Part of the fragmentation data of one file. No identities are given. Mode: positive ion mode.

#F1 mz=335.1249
123.0459 | 2 / 179.1499 | 11 / 226.8872 | 3 / 263.1421 | 4 / 264.0758 | 4 / 275.0131 | 17 / 275.0580 | 2 / 293.2068 | 16 / 293.2542 | 2 / 303.2272 | 8 / 335.1266 | 100

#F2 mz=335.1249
88.9772 | 2 / 90.9761 | 12 / 106.9668 | 3 / 139.0344 | 4 / 149.0154 | 5 / 154.9870 | 10 / 289.1331 | 5 / 304.0635 | 1 / 304.2558 | 5 / 317.2720 | 2 / 335.1256 | 100

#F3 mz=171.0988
52.9474 | 15 / 55.0529 | 100 / 58.0737 | 9 / 67.9371 | 11 / 96.9564 | 84 / 96.9966 | 3 / 97.9391 | 26 / 98.0343 | 39

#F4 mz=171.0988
41.0389 | 8 / 49.9460 | 78 / 51.9407 | 100 / 56.9649 | 42 / 72.9367 | 31 / 86.9445 | 44 / 96.9368 | 13 / 97.9374 | 18 / 128.0607 | 15 / 138.9639 | 25 / 139.0711 | 55 / 139.9590 | 44 / 143.0831 | 62 / 144.0769 | 36

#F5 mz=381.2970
46.0655 | 15 / 64.9771 | 13 / 90.9765 | 14 / 133.0874 | 3 / 265.1769 | 16 / 303.1907 | 13 / 305.1879 | 3 / 333.0522 | 6 / 335.1851 | 43 / 381.2979 | 100

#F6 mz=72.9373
41.0389 | 16 / 42.0342 | 10 / 43.0011 | 6 / 43.0179 | 11 / 43.0287 | 15 / 44.0130 | 11 / 44.0500 | 43 / 45.0339 | 92 / 45.0534 | 18 / 46.0644 | 4 / 55.9349 | 44 / 57.0573 | 8 / 58.0216 | 3 / 72.9379 | 100

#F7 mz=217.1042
55.9351 | 75 / 55.9627 | 4 / 80.9436 | 10 / 90.9762 | 11 / 106.0398 | 38 / 111.8886 | 22 / 126.8787 | 18 / 140.8697 | 51 / 146.0792 | 16 / 156.8669 | 59 / 157.8663 | 8 / 184.8587 | 12 / 203.8875 | 10 / 217.1033 | 100

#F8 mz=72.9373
41.0379 | 2 / 42.0337 | 15 / 43.0010 | 6 / 43.0174 | 5 / 44.0124 | 18 / 44.0496 | 12 / 44.9965 | 2 / 45.0341 | 28 / 55.9344 | 47 / 56.1483 | 3 / 58.0229 | 17 / 70.0655 | 22 / 70.0989 | 1 / 72.9372 | 100

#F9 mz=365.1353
90.9747 | 29 / 114.0634 | 6 / 126.0508 | 9 / 243.2582 | 1 / 253.1775 | 2 / 265.0811 | 3 / 275.7999 | 11 / 291.1474 | 1 / 307.2692 | 24 / 322.3427 | 5 / 333.0159 | 5 / 351.0686 | 1 / 365.1339 | 100

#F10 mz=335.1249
88.9788 | 20 / 91.0532 | 37 / 140.9137 | 9 / 149.0412 | 7 / 196.8790 | 3 / 258.9573 | 17 / 258.9966 | 11 / 261.0825 | 16 / 289.1871 | 6 / 303.1409 | 14 / 303.2266 | 3 / 307.0511 | 4 / 317.2103 | 16 / 335.1242 | 100

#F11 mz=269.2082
62.9798 | 51 / 69.0715 | 26 / 83.0882 | 18 / 99.0780 | 96 / 133.0594 | 56 / 135.1171 | 45 / 193.8992 | 96 / 193.9513 | 6 / 209.1178 | 63 / 211.1259 | 10 / 221.0131 | 47 / 237.1484 | 40 / 252.0921 | 15 / 269.2086 | 100

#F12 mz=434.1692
57.0698 | 4 / 58.0724 | 7 / 149.0209 | 7 / 150.0232 | 4 / 163.0603 | 23 / 186.9735 | 5 / 237.0788 | 100 / 238.0769 | 29 / 280.8061 | 4 / 281.0493 | 5 / 311.0996 | 3 / 356.8214 | 7 / 385.1267 | 3 / 388.3510 | 5

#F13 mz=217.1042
55.0543 | 10 / 55.9342 | 43 / 64.9783 | 36 / 77.0044 | 36 / 80.9465 | 27 / 80.9640 | 5 / 140.8709 | 36 / 142.9078 | 5 / 156.8683 | 100 / 157.1025 | 19 / 157.9274 | 16 / 172.9893 | 16 / 189.0503 | 14 / 217.1010 | 36

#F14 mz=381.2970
64.9770 | 8 / 85.0662 | 8 / 88.1122 | 17 / 139.0293 | 3 / 223.1538 | 20 / 223.2138 | 1 / 267.0836 | 6 / 267.1169 | 7 / 350.2224 | 7 / 381.2954 | 100

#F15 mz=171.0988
52.9374 | 6 / 84.0817 | 67 / 93.9743 | 100 / 94.9755 | 51 / 109.0284 | 43 / 129.9568 | 24 / 137.9644 | 12 / 140.8931 | 30 / 155.8538 | 12

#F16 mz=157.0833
52.9478 | 91 / 53.9389 | 89 / 55.0544 | 98 / 55.0778 | 5 / 68.9933 | 70 / 70.9366 | 27 / 72.0822 | 69 / 73.0376 | 66 / 74.0575 | 62 / 83.9277 | 39 / 96.9382 | 100 / 141.0665 | 9 / 157.0807 | 34

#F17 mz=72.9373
41.0397 | 15 / 42.0345 | 36 / 43.0181 | 27 / 43.0541 | 20 / 44.0502 | 82 / 45.0339 | 99 / 45.0519 | 22 / 55.0537 | 15 / 55.9348 | 100 / 56.0492 | 33 / 57.0337 | 7 / 58.0391 | 9 / 58.0565 | 7 / 72.9367 | 63

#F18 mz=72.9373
41.0384 | 3 / 42.0333 | 17 / 43.0176 | 22 / 43.2019 | 4 / 44.0503 | 52 / 44.9971 | 17 / 45.0341 | 67 / 55.9341 | 100 / 58.0411 | 17 / 71.0717 | 12 / 72.9374 | 63

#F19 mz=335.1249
43.0171 | 27 / 80.9466 | 8 / 88.9769 | 54 / 90.9766 | 100 / 135.1135 | 62 / 199.0746 | 17 / 222.9043 | 70 / 268.2063 | 30 / 268.2379 | 5 / 277.0842 | 19 / 282.9844 | 77 / 288.8375 | 15 / 303.1266 | 92 / 305.0238 | 32

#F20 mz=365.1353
64.9721 | 9 / 92.9805 | 10 / 156.1365 | 4 / 173.9871 | 9 / 203.0520 | 19 / 216.0928 | 13 / 244.0927 | 5 / 251.8150 | 4 / 253.0449 | 12 / 290.8929 | 10 / 307.2673 | 18 / 334.2313 | 8 / 347.2470 | 6 / 365.1346 | 100

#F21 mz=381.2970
64.9777 | 8 / 70.0726 | 26 / 137.1266 | 9 / 145.1056 | 4 / 146.9082 | 5 / 181.1188 | 26 / 181.1563 | 2 / 243.9856 | 3 / 247.1648 | 33 / 287.7686 | 6 / 291.7829 | 4 / 292.3596 | 4 / 318.7933 | 16 / 381.2958 | 100

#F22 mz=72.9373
41.0378 | 5 / 42.0335 | 24 / 43.0191 | 12 / 43.0417 | 16 / 44.0498 | 36 / 45.0338 | 49 / 45.2742 | 6 / 46.1867 | 4 / 55.9348 | 100 / 56.0198 | 2 / 56.0501 | 7 / 57.0343 | 5 / 72.9371 | 87

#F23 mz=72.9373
41.0392 | 32 / 43.0179 | 18 / 43.0536 | 3 / 44.0131 | 10 / 44.0491 | 12 / 45.0155 | 19 / 45.0328 | 70 / 45.0525 | 12 / 55.9040 | 5 / 55.9342 | 91 / 55.9625 | 2 / 72.9380 | 100

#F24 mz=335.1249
90.9773 | 29 / 91.0163 | 1 / 123.0352 | 5 / 196.8737 | 5 / 201.1603 | 5 / 219.1766 | 21 / 228.8466 | 8 / 228.9031 | 14 / 257.2242 | 2 / 258.9903 | 6 / 260.8442 | 18 / 306.1242 | 8 / 335.1276 | 100

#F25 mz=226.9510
41.0396 | 7 / 43.0558 | 5 / 71.0849 | 14 / 90.9766 | 100 / 137.0116 | 6 / 166.9750 | 5 / 167.0159 | 15 / 197.0256 | 8

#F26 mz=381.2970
64.9775 | 24 / 86.0952 | 10 / 115.9598 | 9 / 121.0491 | 16 / 133.0871 | 12 / 170.1832 | 6 / 215.9017 | 18 / 215.9361 | 2 / 269.9153 | 1 / 321.1612 | 8 / 381.2968 | 100

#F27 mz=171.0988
70.9486 | 12 / 79.9489 | 34 / 83.0865 | 47 / 86.0596 | 89 / 86.0944 | 5 / 95.9491 | 44 / 96.9370 | 48 / 125.8936 | 16 / 144.0779 | 100 / 144.1394 | 3

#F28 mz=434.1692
71.0863 | 5 / 72.0874 | 4 / 86.1044 | 4 / 101.1155 | 2 / 144.1308 | 2 / 163.0585 | 12 / 237.0783 | 100 / 238.0797 | 15 / 292.0026 | 3

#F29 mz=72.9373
41.0385 | 25 / 43.0009 | 9 / 43.0181 | 36 / 45.0343 | 100 / 55.9348 | 57 / 56.0508 | 19 / 58.0537 | 16 / 72.9378 | 44

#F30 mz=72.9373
41.0385 | 19 / 42.0332 | 7 / 43.0180 | 40 / 44.0498 | 15 / 45.0339 | 38 / 45.0533 | 10 / 55.9341 | 86 / 70.0628 | 7 / 72.9372 | 100

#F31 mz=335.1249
100.1112 | 12 / 171.0058 | 10 / 198.8986 | 7 / 198.9963 | 10 / 209.1652 | 14 / 213.8493 | 28 / 229.7938 | 7 / 232.7863 | 7 / 259.0373 | 12 / 276.8758 | 14 / 285.0735 | 15 / 303.2306 | 16 / 303.9184 | 7 / 335.1231 | 100

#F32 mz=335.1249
93.0328 | 28 / 93.0710 | 1 / 109.0607 | 10 / 151.0726 | 11 / 190.0974 | 26 / 197.1126 | 16 / 226.9111 | 12 / 226.9755 | 3 / 229.8785 | 25 / 240.8882 | 2 / 289.1226 | 20 / 289.1838 | 1 / 303.2231 | 27 / 335.1233 | 100

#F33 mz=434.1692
73.0460 | 5 / 88.1111 | 3 / 109.1009 | 6 / 163.0588 | 17 / 180.0875 | 2 / 237.0790 | 100 / 238.0815 | 12 / 281.0467 | 3 / 297.8687 | 3 / 327.0173 | 2 / 385.1093 | 4

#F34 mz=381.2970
89.0395 | 2 / 111.1145 | 18 / 140.0900 | 17 / 254.8927 | 6 / 306.3078 | 3 / 329.1123 | 6 / 334.8845 | 3 / 349.1165 | 5 / 349.2383 | 11 / 381.2982 | 100

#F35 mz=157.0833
41.0392 | 59 / 41.0638 | 2 / 51.9395 | 47 / 52.9476 | 53 / 53.9465 | 5 / 83.9291 | 92 / 94.9440 | 17 / 96.9362 | 100 / 97.1027 | 9 / 112.8955 | 16

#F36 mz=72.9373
42.0327 | 5 / 43.0195 | 27 / 44.0497 | 31 / 45.0335 | 73 / 45.0516 | 9 / 55.9344 | 92 / 55.9699 | 2 / 56.1446 | 4 / 71.0661 | 6 / 72.9372 | 100

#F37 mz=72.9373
41.0399 | 11 / 42.0332 | 9 / 43.0546 | 9 / 44.0122 | 7 / 44.0499 | 27 / 45.0341 | 28 / 55.0172 | 6 / 55.9343 | 26 / 72.9369 | 100

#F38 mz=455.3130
57.0689 | 3 / 207.1691 | 3 / 228.2319 | 5 / 315.1509 | 11 / 320.7941 | 3 / 326.1849 | 1 / 340.8042 | 3 / 364.7932 | 1 / 368.7328 | 1 / 387.1770 | 3 / 423.2897 | 2 / 455.3116 | 100

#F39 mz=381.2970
47.0691 | 30 / 90.9748 | 36 / 126.0504 | 17 / 131.0836 | 19 / 195.0440 | 26 / 267.1207 | 23 / 319.0111 | 8 / 350.3386 | 7 / 364.3303 | 17 / 381.2961 | 100

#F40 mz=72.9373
41.0388 | 31 / 42.0331 | 19 / 43.0186 | 22 / 43.0387 | 2 / 45.0342 | 97 / 55.9347 | 91 / 56.0471 | 3 / 58.0232 | 9 / 72.9375 | 100

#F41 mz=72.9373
41.0389 | 11 / 42.0096 | 5 / 43.0177 | 10 / 44.0477 | 8 / 45.0345 | 28 / 55.9349 | 93 / 70.0648 | 9 / 72.9373 | 100

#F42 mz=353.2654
68.0562 | 40 / 72.0787 | 12 / 90.9766 | 25 / 136.0871 | 15 / 150.0108 | 14 / 192.0412 | 21 / 203.8530 | 12 / 224.1262 | 38 / 237.7793 | 5 / 245.1473 | 21 / 306.9662 | 44 / 308.1762 | 6 / 308.2616 | 10 / 353.2619 | 100

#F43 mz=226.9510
43.0542 | 3 / 73.0407 | 19 / 90.9764 | 100 / 134.9885 | 4 / 167.0180 | 16 / 179.0827 | 7

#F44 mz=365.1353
64.9772 | 10 / 90.9747 | 14 / 105.0341 | 5 / 129.9920 | 14 / 185.0432 | 5 / 215.9077 | 5 / 222.8017 | 13 / 240.2283 | 11 / 262.2127 | 7 / 302.0834 | 7 / 303.9310 | 12 / 319.1774 | 9 / 340.2042 | 5 / 365.1365 | 100

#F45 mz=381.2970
64.9775 | 4 / 90.9741 | 6 / 91.0181 | 6 / 160.0872 | 15 / 224.0662 | 7 / 251.1284 | 3 / 289.0600 | 5 / 292.9910 | 7 / 312.2995 | 17 / 333.0431 | 15 / 339.1573 | 5 / 349.1615 | 3 / 364.2539 | 6 / 381.2936 | 100

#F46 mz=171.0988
41.0392 | 3 / 53.9494 | 8 / 54.0335 | 13 / 72.0457 | 23 / 82.1051 | 5 / 86.9450 | 14 / 93.9723 | 7 / 95.0473 | 9 / 96.0463 | 8 / 97.9386 | 100 / 127.0528 | 23 / 137.9606 | 18

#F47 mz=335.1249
90.9767 | 100 / 135.1134 | 30 / 135.1334 | 5 / 198.8933 | 13 / 216.8894 | 10 / 216.9110 | 91 / 216.9582 | 4 / 226.8865 | 28 / 243.8075 | 68 / 243.8516 | 3 / 247.1713 | 20 / 260.9603 | 27

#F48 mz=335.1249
90.9783 | 10 / 118.0830 | 8 / 231.0912 | 1 / 231.8551 | 6 / 258.1978 | 6 / 303.1181 | 6 / 303.1687 | 12 / 335.1278 | 100

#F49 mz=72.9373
41.0390 | 19 / 43.0536 | 5 / 43.2756 | 2 / 44.0134 | 10 / 44.0503 | 67 / 45.0342 | 57 / 55.0538 | 10 / 55.9345 | 80 / 56.2490 | 2 / 72.9368 | 100

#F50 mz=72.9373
42.0349 | 7 / 44.0493 | 27 / 45.0142 | 24 / 45.0344 | 54 / 45.2406 | 4 / 45.3877 | 6 / 55.0164 | 4 / 55.9345 | 82 / 72.9369 | 100

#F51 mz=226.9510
57.0691 | 16 / 76.9880 | 2 / 90.9765 | 100 / 137.0047 | 3 / 163.0872 | 6 / 167.0182 | 17 / 167.1749 | 3 / 170.8658 | 7 / 197.0241 | 2

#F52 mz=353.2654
40.9623 | 34 / 73.0825 | 36 / 80.0226 | 17 / 80.9492 | 22 / 90.9764 | 41 / 91.0945 | 35 / 97.0985 | 31 / 139.0132 | 13 / 191.1608 | 13 / 217.1951 | 30 / 308.2742 | 14 / 323.1189 | 23 / 335.2154 | 18 / 353.2670 | 100

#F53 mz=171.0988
53.9470 | 100 / 57.9316 | 27 / 86.9434 | 78 / 94.9772 | 88 / 95.0056 | 4 / 97.9388 | 37 / 98.9617 | 88 / 98.9992 | 4 / 127.0506 | 35

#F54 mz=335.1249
45.0323 | 10 / 62.9804 | 3 / 91.0560 | 24 / 91.0984 | 1 / 100.1130 | 18 / 154.9852 | 12 / 200.0406 | 13 / 228.8616 | 4 / 229.0300 | 16 / 258.9225 | 1 / 264.0629 | 11 / 271.2020 | 3 / 298.2518 | 6 / 335.1217 | 100

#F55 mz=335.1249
64.9761 | 9 / 137.9653 | 5 / 138.0684 | 11 / 157.0941 | 16 / 228.9069 | 14 / 289.1219 | 2 / 317.1333 | 9 / 335.1209 | 100

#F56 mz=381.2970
46.0651 | 28 / 61.0392 | 9 / 64.9777 | 21 / 74.0427 | 28 / 90.9778 | 39 / 139.0730 | 11 / 173.0988 | 6 / 293.1472 | 7 / 309.0717 | 12 / 333.0420 | 8 / 335.8659 | 8 / 335.8874 | 4 / 338.2536 | 4 / 381.2923 | 100

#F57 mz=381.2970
46.0667 | 46 / 74.0579 | 14 / 90.9765 | 40 / 121.0608 | 11 / 123.0794 | 24 / 125.0949 | 11 / 125.1056 | 5 / 147.0775 | 9 / 191.1812 | 12 / 218.8026 | 34 / 251.0602 | 9 / 253.1339 | 12 / 336.1280 | 5 / 381.2923 | 100

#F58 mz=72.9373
41.0380 | 12 / 42.0337 | 28 / 43.0540 | 5 / 44.0135 | 27 / 44.0499 | 21 / 45.0348 | 74 / 45.0603 | 2 / 46.0652 | 12 / 55.9347 | 71 / 56.0245 | 20 / 56.0458 | 1 / 57.0551 | 3 / 72.9377 | 100

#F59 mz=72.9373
41.0384 | 15 / 43.0004 | 2 / 43.3735 | 3 / 44.0499 | 3 / 44.9971 | 12 / 45.0338 | 27 / 45.0509 | 5 / 55.9339 | 40 / 55.9583 | 1 / 56.0492 | 15 / 70.0661 | 4 / 72.9370 | 100

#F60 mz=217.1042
55.9343 | 31 / 80.9471 | 43 / 84.9368 | 47 / 85.9680 | 7 / 127.8641 | 19 / 141.0130 | 22 / 143.1183 | 6 / 144.8667 | 10 / 156.8668 | 34 / 157.8568 | 8 / 167.8450 | 9 / 184.8600 | 19 / 185.1748 | 45 / 217.1030 | 100

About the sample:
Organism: Homo sapiens
Instrument: 6545 Q-TOF LC/MS
Project: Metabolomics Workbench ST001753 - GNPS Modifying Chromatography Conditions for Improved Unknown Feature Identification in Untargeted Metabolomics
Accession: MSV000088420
